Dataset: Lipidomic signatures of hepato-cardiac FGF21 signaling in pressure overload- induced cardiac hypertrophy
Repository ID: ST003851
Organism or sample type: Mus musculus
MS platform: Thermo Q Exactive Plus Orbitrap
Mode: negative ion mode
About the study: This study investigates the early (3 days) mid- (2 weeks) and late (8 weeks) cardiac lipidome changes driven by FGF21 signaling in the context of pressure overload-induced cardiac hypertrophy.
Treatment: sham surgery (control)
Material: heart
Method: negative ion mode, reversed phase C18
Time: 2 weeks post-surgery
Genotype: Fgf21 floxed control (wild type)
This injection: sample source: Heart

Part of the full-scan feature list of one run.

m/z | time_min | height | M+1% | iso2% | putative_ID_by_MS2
198.8636 | 1.65 | 7.0e5 | - | - |
199.8503 | 1.71 | 7.2e5 | - | - |
186.1026 | 1.73 | 5.3e5 | - | - |
193.9258 | 1.77 | 4.4e5 | - | - |
717.2914 | 1.79 | 6.2e5 | 37 | - |
568.3622 | 1.80 | 6.7e7 | 30 | 5 | LPC 18:0, C26H54NO7P [M+HCOO]-
1091.7266 | 1.80 | 1.2e6 | 57 | 16 |
508.3410 | 1.80 | 1.0e6 | 30 | 6 | C25H51NO7P-
716.2933 | 1.80 | 5.4e5 | - | - |
193.9257 | 1.80 | 4.9e5 | - | - |
327.2337 | 1.89 | 6.3e5 | - | - |
193.9258 | 1.89 | 5.2e5 | - | - |
480.3099 | 1.90 | 7.0e6 | 25 | 3 |
427.1587 | 1.91 | 1.4e6 | 18 | 3 |
159.9744 | 2.02 | 6.8e5 | - | - |
158.9743 | 2.04 | 5.1e6 | 4 | 3 |
259.9011 | 2.04 | 5.5e5 | - | - |
193.9258 | 2.04 | 4.6e5 | - | - |
403.1591 | 2.07 | 1.3e6 | 16 | - |
582.3786 | 2.19 | 4.2e5 | 32 | - | LPC 19:0, C27H56NO7P [M+HCOO]-
379.1594 | 2.23 | 2.1e6 | 3 | - |
464.3150 | 2.23 | 1.7e6 | 22 | 3 |
408.1616 | 2.23 | 4.4e5 | 19 | - |
199.8503 | 2.34 | 6.9e5 | - | - |
465.3049 | 2.59 | 8.2e5 | 25 | - |
441.2038 | 2.80 | 6.1e5 | 24 | 5 |
355.1593 | 2.88 | 2.0e6 | 11 | 3 |
384.1618 | 2.89 | 4.2e5 | 17 | - |
259.9011 | 2.93 | 6.9e5 | - | - |
200.8581 | 2.95 | 1.2e7 | - | - |
258.9010 | 2.95 | 4.4e6 | - | - |
201.8582 | 2.95 | 2.6e6 | 6 | - |
198.8637 | 2.95 | 1.2e6 | - | - |
256.9065 | 2.95 | 4.1e5 | - | - |
202.8563 | 2.97 | 6.9e5 | - | - |
158.9743 | 2.99 | 1.4e7 | 4 | 3 |
457.2270 | 2.99 | 5.7e6 | 23 | 3 |
159.9744 | 2.99 | 1.6e6 | 8 | - |
342.8558 | 2.99 | 7.1e5 | - | - |
156.9799 | 2.99 | 7.1e5 | - | - |
723.5960 | 2.99 | 5.3e5 | 51 | 13 |
557.1521 | 2.99 | 4.5e5 | 41 | - |
381.1752 | 3.01 | 6.8e6 | 15 | 2 |
341.8580 | 3.01 | 4.9e5 | - | - |
865.5039 | 3.60 | 4.8e6 | 53 | 15 |
407.2485 | 3.64 | 2.9e6 | 14 | 8 |
841.5039 | 3.78 | 5.5e5 | 56 | 16 | C48H75O10P [M-H]-
258.9010 | 3.83 | 2.7e6 | - | - |
383.1908 | 3.83 | 2.5e6 | 14 | 2 |
867.5196 | 3.85 | 5.7e5 | 53 | - |
817.5040 | 3.90 | 2.5e6 | 48 | 13 | PG 40:8, C46H75O10P [M-H]-
854.4992 | 4.16 | 9.2e5 | 52 | 16 |
769.5038 | 4.27 | 6.5e5 | 48 | 12 |
258.9010 | 4.31 | 2.2e6 | - | - |
896.5466 | 4.34 | 4.3e5 | 59 | 16 | C50H78NO8P [M+HCOO]-
830.4994 | 4.43 | 8.8e5 | 50 | 15 |
199.8503 | 4.45 | 7.1e5 | - | - |
872.5462 | 4.53 | 1.8e6 | 57 | 17 | PC 40:9, C48H78NO8P [M+HCOO]-
819.5198 | 4.68 | 1.2e6 | 48 | 14 | PG 40:7, C46H77O10P [M-H]-
784.4937 | 4.78 | 3.7e6 | 47 | 13 | PE 40:9, C45H72NO8P [M-H]-
922.5622 | 4.78 | 3.1e6 | 55 | 17 | PC 44:12, C52H80NO8P [M+HCOO]-
848.5459 | 4.85 | 1.7e6 | 50 | 14 | PC 38:7, C46H78NO8P [M+HCOO]-
719.5357 | 4.86 | 8.7e5 | 43 | 12 | SM 32:1;O2, C37H75N2O6P [M+HCOO]-
822.5307 | 4.93 | 2.3e6 | 53 | - | PC 36:6, C44H76NO8P [M+HCOO]-
258.9009 | 4.93 | 1.9e6 | - | - |
881.5201 | 4.96 | 1.1e6 | 49 | 14 |
824.5465 | 5.04 | 1.8e6 | 42 | 12 |
745.5517 | 5.06 | 4.2e6 | 45 | 10 | SM 34:2;O2, C39H77N2O6P [M+HCOO]-
834.5095 | 5.07 | 1.3e6 | 58 | 18 | PE 44:12, C49H74NO8P [M-H]-
898.5621 | 5.10 | 2.5e6 | 51 | 17 | PC 42:10, C50H80NO8P [M+HCOO]-
760.4933 | 5.14 | 9.5e5 | 45 | 14 | PE 38:7, C43H72NO8P [M-H]-
771.5193 | 5.15 | 6.1e5 | 41 | 12 |
848.5460 | 5.20 | 3.5e6 | 51 | 13 | PC 38:7, C46H78NO8P [M+HCOO]-
806.4989 | 5.20 | 4.6e5 | 56 | - | PS 38:6, C44H74NO10P [M-H]-
924.5780 | 5.23 | 6.5e5 | 62 | 19 | PC 44:11, C52H82NO8P [M+HCOO]-
734.4779 | 5.26 | 7.1e5 | 46 | - | PE 36:6, C41H70NO8P [M-H]-
798.5304 | 5.27 | 7.0e5 | 49 | 13 | PC 34:4, C42H76NO8P [M+HCOO]-
857.5198 | 5.28 | 3.0e6 | 50 | 15 |
832.5148 | 5.29 | 4.6e5 | - | - |
793.5034 | 5.36 | 8.7e5 | 59 | 14 | PG 38:6, C44H75O10P [M-H]-
874.5615 | 5.40 | 5.4e7 | 54 | 16 |
768.4980 | 5.40 | 4.4e5 | 55 | - |
760.4932 | 5.44 | 4.3e6 | 45 | 11 | PE 38:7, C43H72NO8P [M-H]-
810.5090 | 5.44 | 1.9e6 | 50 | 12 | PE 42:10, C47H74NO8P [M-H]-
1023.4913 | 5.44 | 5.2e5 | - | - |
883.5349 | 5.46 | 1.4e6 | 48 | 19 |
833.5196 | 5.51 | 7.3e5 | 47 | - | PI 34:2, C43H79O13P [M-H]-
774.5301 | 5.52 | 1.6e6 | 43 | 11 |
848.5459 | 5.53 | 9.6e5 | 51 | - | PC 38:7, C46H78NO8P [M+HCOO]-
342.8557 | 5.54 | 4.8e5 | - | - |
733.5514 | 5.56 | 1.8e6 | 42 | 11 | SM 33:1;O2, C38H77N2O6P [M+HCOO]-
836.5250 | 5.56 | 4.0e5 | 57 | 16 | C49H76NO8P [M-H]-
836.5456 | 5.65 | 3.8e6 | 46 | 12 | PC 37:6, C45H78NO8P [M+HCOO]-
258.9009 | 5.65 | 7.9e5 | - | - |
859.5353 | 5.65 | 7.4e5 | 49 | 16 | PI 36:3, C45H81O13P [M-H]-
200.8580 | 5.66 | 2.5e6 | - | - |
201.8581 | 5.66 | 5.7e5 | - | - |
800.5457 | 5.70 | 2.5e6 | 46 | 11 | PC 34:3, C42H78NO8P [M+HCOO]-
159.9744 | 5.71 | 4.4e5 | - | - |
820.5144 | 5.72 | 1.9e6 | 47 | 14 |
769.5034 | 5.73 | 6.9e5 | 49 | 14 | PG 36:4, C42H75O10P [M-H]-
786.5093 | 5.76 | 4.8e7 | 50 | 13 |
886.4342 | 5.76 | 1.6e6 | 63 | 20 |
935.4381 | 5.76 | 1.3e6 | 53 | - |
900.5773 | 5.79 | 6.0e5 | 62 | 28 | PC 42:9, C50H82NO8P [M+HCOO]-
850.5612 | 5.80 | 9.7e6 | 53 | 15 | PC 38:6, C46H80NO8P [M+HCOO]-
824.5459 | 5.83 | 4.8e6 | 48 | - | PC 36:5, C44H78NO8P [M+HCOO]-
883.5353 | 5.83 | 5.8e5 | 51 | 16 | PI 38:5, C47H81O13P [M-H]-
736.4934 | 5.84 | 2.0e6 | 43 | 12 |
846.5300 | 5.87 | 1.0e6 | 55 | - | C45H78NNaO10P-
763.5617 | 5.89 | 2.7e6 | 47 | 11 |
876.5775 | 5.89 | 1.5e6 | 56 | 17 |
760.4931 | 5.89 | 5.5e5 | 47 | 12 | C43H72NO8P [M-H]-
258.9009 | 5.94 | 7.4e5 | - | - |
718.4827 | 5.94 | 6.9e5 | 48 | - |
201.8582 | 5.94 | 5.3e5 | - | - |
200.8580 | 5.95 | 2.2e6 | - | - |
862.5615 | 5.95 | 1.2e6 | 58 | 17 | PC 39:7, C47H80NO8P [M+HCOO]-
745.5039 | 5.98 | 6.3e6 | 40 | 10 |
186.1027 | 5.99 | 5.5e5 | - | - |
858.5664 | 6.03 | 7.6e5 | 55 | - |
748.4932 | 6.03 | 6.0e5 | 49 | 15 |
826.5619 | 6.06 | 2.1e7 | 49 | 14 |
812.5462 | 6.07 | 5.6e5 | 57 | 12 |
712.4934 | 6.10 | 2.4e6 | 46 | 11 | C39H72NO8P [M-H]-
744.4987 | 6.15 | 4.4e5 | - | - |
258.9009 | 6.16 | 8.5e5 | - | - |
762.5093 | 6.19 | 7.1e6 | 47 | 12 |
812.5252 | 6.19 | 1.9e6 | 50 | 16 | PE 42:9, C47H76NO8P [M-H]-
736.4936 | 6.21 | 2.3e6 | 43 | 10 | PE 36:5, C41H72NO8P [M-H]-
201.8582 | 6.27 | 1.2e6 | 5 | - |
200.8580 | 6.28 | 5.0e6 | - | - |
258.9009 | 6.28 | 1.8e6 | - | - |
198.8636 | 6.28 | 5.4e5 | - | - |
259.9011 | 6.30 | 4.2e5 | - | - |
342.8558 | 6.33 | 9.2e5 | - | - |
341.8580 | 6.33 | 6.3e5 | - | - |
212.9102 | 6.33 | 5.6e5 | - | - |
158.9742 | 6.35 | 1.2e7 | 3 | 3 |
788.5250 | 6.35 | 4.9e6 | 45 | 10 | PE 40:7, C45H76NO8P [M-H]-
485.2733 | 6.35 | 3.7e6 | 19 | - |
774.5090 | 6.35 | 3.5e6 | 49 | 11 |
773.5353 | 6.35 | 3.0e6 | 46 | - |
822.5304 | 6.35 | 2.1e6 | 48 | 14 |
159.9744 | 6.35 | 1.5e6 | 7 | - |
745.5033 | 6.35 | 1.4e6 | 40 | - |
786.5090 | 6.35 | 1.1e6 | 41 | - | PE 40:8, C45H74NO8P [M-H]-
911.4385 | 6.35 | 1.0e6 | 47 | - |
530.2710 | 6.35 | 7.3e5 | - | - |
733.5034 | 6.35 | 7.1e5 | 42 | - | PG 33:1, C39H75O10P [M-H]-
862.4347 | 6.35 | 6.9e5 | 57 | - |
937.4541 | 6.35 | 6.7e5 | 50 | - |
596.4904 | 6.35 | 5.2e5 | 35 | - |
802.5397 | 6.35 | 4.0e5 | 65 | - | C46H77NO8P-
762.5088 | 6.39 | 1.1e7 | 43 | 11 | PE 38:6, C43H74NO8P [M-H]-
804.5194 | 6.39 | 9.1e6 | 50 | 13 |
514.2758 | 6.39 | 3.0e6 | 38 | 5 |
744.4985 | 6.39 | 8.2e5 | - | - |
694.4821 | 6.39 | 7.9e5 | 48 | - | C39H70NO7P [M-H]-
712.4931 | 6.39 | 7.2e5 | 54 | 13 |
747.5668 | 6.41 | 2.0e7 | 44 | 10 |
964.5378 | 6.41 | 4.2e5 | 73 | - |
850.5612 | 6.46 | 2.1e8 | 51 | 15 | PC 38:6, C46H80NO8P [M+HCOO]-
738.5088 | 6.46 | 6.3e6 | - | - | PE 36:4, C41H74NO8P [M-H]-
790.5398 | 6.46 | 1.7e6 | 41 | 16 |
740.5150 | 6.46 | 7.0e5 | 22 | - |
739.5122 | 6.49 | 2.5e6 | - | - |
770.5138 | 6.51 | 2.1e7 | 47 | 12 |
909.5509 | 6.53 | 2.8e6 | 53 | 19 |
999.4917 | 6.58 | 4.6e5 | 54 | - |
919.4432 | 6.58 | 4.4e5 | - | - |
750.5298 | 6.59 | 3.9e6 | 43 | 10 | PC 30:0, C38H76NO8P [M+HCOO]-
830.5356 | 6.59 | 6.4e5 | 55 | - |
744.4983 | 6.68 | 4.1e5 | - | - |
876.5770 | 6.70 | 1.7e7 | 53 | 15 | PC 40:7, C48H82NO8P [M+HCOO]-
774.5858 | 6.72 | 1.3e6 | - | - |
773.5824 | 6.75 | 3.1e6 | - | - | SM 36:2;O2, C41H81N2O6P [M+HCOO]-
186.1026 | 6.76 | 5.0e5 | - | - |
200.8580 | 6.82 | 9.0e5 | - | - |
937.4546 | 6.82 | 4.2e5 | 60 | 23 |
834.5304 | 6.83 | 2.4e7 | 51 | 14 | PS 40:6, C46H78NO10P [M-H]-
934.4558 | 6.83 | 4.6e5 | 67 | 69 |
732.4985 | 6.86 | 6.7e5 | 43 | 17 |
776.5456 | 6.87 | 6.7e6 | 40 | 12 |
892.5355 | 6.87 | 1.5e6 | - | - |
911.4380 | 6.89 | 6.5e5 | - | - |
893.5390 | 6.93 | 7.6e5 | 38 | - |
862.4338 | 6.94 | 5.5e6 | 56 | - |
826.5615 | 6.97 | 5.9e7 | 47 | 13 |
864.4398 | 6.97 | 9.4e5 | 25 | - |
780.5184 | 6.97 | 5.6e5 | - | - |
762.5089 | 6.99 | 1.3e8 | 48 | 12 | PE 38:6, C43H74NO8P [M-H]-
885.5506 | 7.01 | 6.3e7 | 52 | 15 |
985.4754 | 7.02 | 4.3e5 | 55 | - |
821.5350 | 7.07 | 1.5e6 | 58 | 16 |
746.5142 | 7.08 | 1.6e6 | - | - |
720.4982 | 7.10 | 2.3e6 | 67 | 21 | C41H72NO7P [M-H]-
911.5666 | 7.10 | 1.2e6 | 61 | 19 | PI 40:5, C49H85O13P [M-H]-
852.5768 | 7.13 | 1.4e7 | 51 | 16 | PC 38:5, C46H82NO8P [M+HCOO]-
580.4951 | 7.14 | 1.1e6 | 31 | 11 |
